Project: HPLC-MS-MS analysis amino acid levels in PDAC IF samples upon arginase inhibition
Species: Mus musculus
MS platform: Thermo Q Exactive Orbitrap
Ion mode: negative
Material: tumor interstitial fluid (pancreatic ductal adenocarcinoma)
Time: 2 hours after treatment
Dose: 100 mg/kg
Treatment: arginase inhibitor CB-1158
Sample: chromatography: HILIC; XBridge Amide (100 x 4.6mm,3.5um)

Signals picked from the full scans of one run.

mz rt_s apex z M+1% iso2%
144.030 422 1.6e5 - - -
195.010 422 1.6e5 - - -
330.919 422 1.4e5 - - -
286.912 422 1.2e5 - - -
174.964 422 1.1e5 - - -
192.067 422 1.1e5 - - -
117.039 422 9.8e4 - - -
339.210 422 8.9e4 - - -
261.007 422 8.8e4 - - -
112.999 422 7.6e4 - - -
345.156 422 6.9e4 - - -
170.046 422 5.9e4 - - -
111.009 423 8.3e5 - - -
163.840 423 7.1e5 - - -
167.989 423 7.0e5 - - -
147.066 423 6.7e5 - - -
165.837 423 6.6e5 - - -
190.036 423 6.5e5 - - -
130.957 423 6.1e5 - - -
239.059 423 5.4e5 - - -
148.991 423 5.3e5 - - -
187.020 423 5.3e5 - - -
250.982 423 5.1e5 - - -
244.023 423 4.9e5 - - -
162.843 423 4.8e5 - - -
85.030 423 4.8e5 - - -
229.048 423 4.7e5 - - -
220.971 423 4.7e5 - - -
210.076 423 4.3e5 - - -
175.001 423 4.1e5 - - -
130.015 423 4.0e5 - - -
96.970 423 3.9e5 - - -
88.004 423 3.3e5 - - -
192.959 423 3.2e5 - - -
156.067 423 3.1e5 - - -
132.954 423 3.0e5 - - -
163.025 423 3.0e5 - - -
217.108 423 3.0e5 - - -
209.934 423 2.9e5 - - -
136.020 423 2.8e5 - - -
92.033 423 2.7e5 - - -
231.045 423 2.6e5 - - -
96.922 423 2.6e5 - - -
118.970 423 2.6e5 - - -
172.098 423 2.5e5 - - -
82.955 423 2.3e5 - - -
157.028 423 2.1e5 - - -
112.896 423 2.1e5 - - -
157.051 423 2.1e5 - - -
160.842 423 2.1e5 - - -
183.007 423 2.0e5 - - -
126.031 423 2.0e5 - - -
169.986 423 2.0e5 - - -
167.834 423 1.9e5 - - -
165.040 423 1.7e5 - - -
128.031 423 1.7e5 - - -
246.020 423 1.6e5 - - -
279.039 423 1.6e5 - - -
188.093 423 1.4e5 - - -
230.997 423 1.4e5 - - -
241.031 423 1.2e5 - - -
127.040 423 1.0e5 - - -
171.067 423 9.7e4 - - -
145.014 425 7.7e5 - - -
116.972 425 7.3e5 - - -
155.002 425 6.4e5 - - -
217.003 425 5.6e5 - - -
223.009 425 5.5e5 - - -
279.233 425 3.7e5 - - -
132.947 425 3.4e5 - - -
139.017 425 3.1e5 - - -
222.969 425 2.7e5 - - -
132.900 425 2.4e5 - - -
162.839 425 2.3e5 - - -
417.323 425 2.1e5 1 29 -
215.129 425 1.7e5 - - -
158.989 425 1.6e5 - - -
241.057 425 1.5e5 - - -
168.858 425 1.4e5 - - -
149.046 425 1.3e5 - - -
253.217 425 1.3e5 - - -
179.038 425 1.3e5 - - -
119.947 425 1.1e5 - - -
122.025 425 1.1e5 - - -
83.014 425 1.1e5 - - -
245.007 425 1.0e5 - - -
177.041 425 7.2e4 - - -
206.046 426 8.7e5 1 15 -
88.635 426 6.3e5 - - -
135.895 426 5.6e5 - - -
190.072 426 5.1e5 - - -
200.061 426 4.9e5 - - -
214.022 426 2.6e5 - - -
98.025 426 2.5e5 - - -
137.892 426 2.0e5 - - -
242.023 426 1.6e5 - - -
156.075 426 1.4e5 - - -
239.077 426 9.5e4 - - -
88.634 428 6.9e5 - - -
247.014 428 3.6e5 - - -
124.040 428 1.8e5 - - -
164.954 429 7.4e5 - - -
199.805 429 5.6e5 - - -
277.024 429 4.9e5 - - -
193.072 429 4.8e5 - - -
252.979 429 4.0e5 - - -
263.059 429 2.7e5 - - -
307.035 430 4.8e5 - - -
185.012 430 2.1e5 - - -
191.038 430 2.1e5 - - -
155.010 433 3.2e5 - - -
218.111 433 7.3e4 - - -
172.986 435 7.2e5 - - -
331.117 435 3.1e5 - - -
186.972 435 1.7e5 - - -
288.986 435 1.4e5 - - -
213.004 435 8.0e4 - - -
88.937 436 8.9e5 - - -
89.418 436 7.1e5 - - -
146.046 436 4.2e5 - - -
114.024 436 2.8e5 - - -
163.061 436 2.8e5 - - -
278.055 436 2.6e5 - - -
232.998 436 2.2e5 - - -
302.055 436 1.8e5 - - -
137.892 436 1.6e5 - - -
277.061 436 1.2e5 - - -
82.972 437 4.8e5 - - -
135.027 437 4.2e5 - - -
269.054 437 3.0e5 - - -
98.967 437 2.2e5 - - -
243.968 437 1.6e5 - - -
231.045 437 1.4e5 - - -
215.033 437 1.4e5 - - -
192.998 437 1.2e5 - - -
280.052 437 1.1e5 - - -
271.052 437 1.1e5 - - -
130.042 437 8.4e4 - - -
229.048 439 3.7e5 - - -
242.078 439 3.4e5 - - -
140.986 439 2.7e5 - - -
188.972 439 2.4e5 - - -
127.015 439 1.9e5 - - -
143.035 439 1.2e5 - - -
251.059 439 5.9e4 - - -
96.970 440 6.4e5 - - -
92.034 440 3.2e5 - - -
118.931 440 2.3e5 - - -
214.996 440 2.2e5 - - -
99.045 440 1.3e5 - - -
244.023 440 1.2e5 - - -
104.954 440 1.1e5 - - -
165.023 440 8.3e4 - - -
137.148 440 7.0e4 - - -
252.979 440 6.3e4 - - -
208.935 442 9.2e5 - - -
136.101 442 8.4e5 - - -
201.113 442 4.2e5 - - -
102.957 442 2.6e5 - - -
134.047 442 1.8e5 - - -
112.988 442 1.4e5 - - -
119.947 442 1.3e5 - - -
136.107 442 1.2e5 - - -
183.007 442 1.1e5 - - -
132.954 442 1.0e5 - - -
305.018 442 9.3e4 - - -
187.019 442 9.2e4 - - -
131.084 442 8.8e4 - - -
178.943 442 8.6e4 - - -
202.988 443 7.6e5 - - -
128.960 443 6.5e5 - - -
89.114 443 1.9e5 - - -
205.092 443 1.8e5 - - -
221.066 443 1.8e5 - - -
212.090 443 1.8e5 - - -
212.023 443 1.5e5 - - -
214.049 443 1.1e5 - - -
126.031 443 1.1e5 - - -
143.054 443 9.9e4 - - -
139.109 443 9.9e4 - - -
248.973 443 9.7e4 - - -
198.075 443 9.6e4 - - -
199.098 443 8.9e4 - - -
228.064 443 8.1e4 - - -
112.023 443 7.1e4 - - -
241.031 443 6.8e4 - - -
211.037 443 6.3e4 - - -
295.086 443 5.3e4 - - -
185.082 443 5.1e4 - - -
402.006 443 4.8e4 - - -
89.003 444 8.6e5 - - -
89.200 444 3.2e5 - - -
235.082 444 1.5e5 - - -
149.995 444 1.5e5 - - -
187.010 444 1.4e5 - - -
175.001 444 1.3e5 - - -
125.900 444 1.1e5 - - -
236.005 444 9.8e4 - - -
227.015 444 6.2e4 - - -
231.036 444 6.0e4 - - -
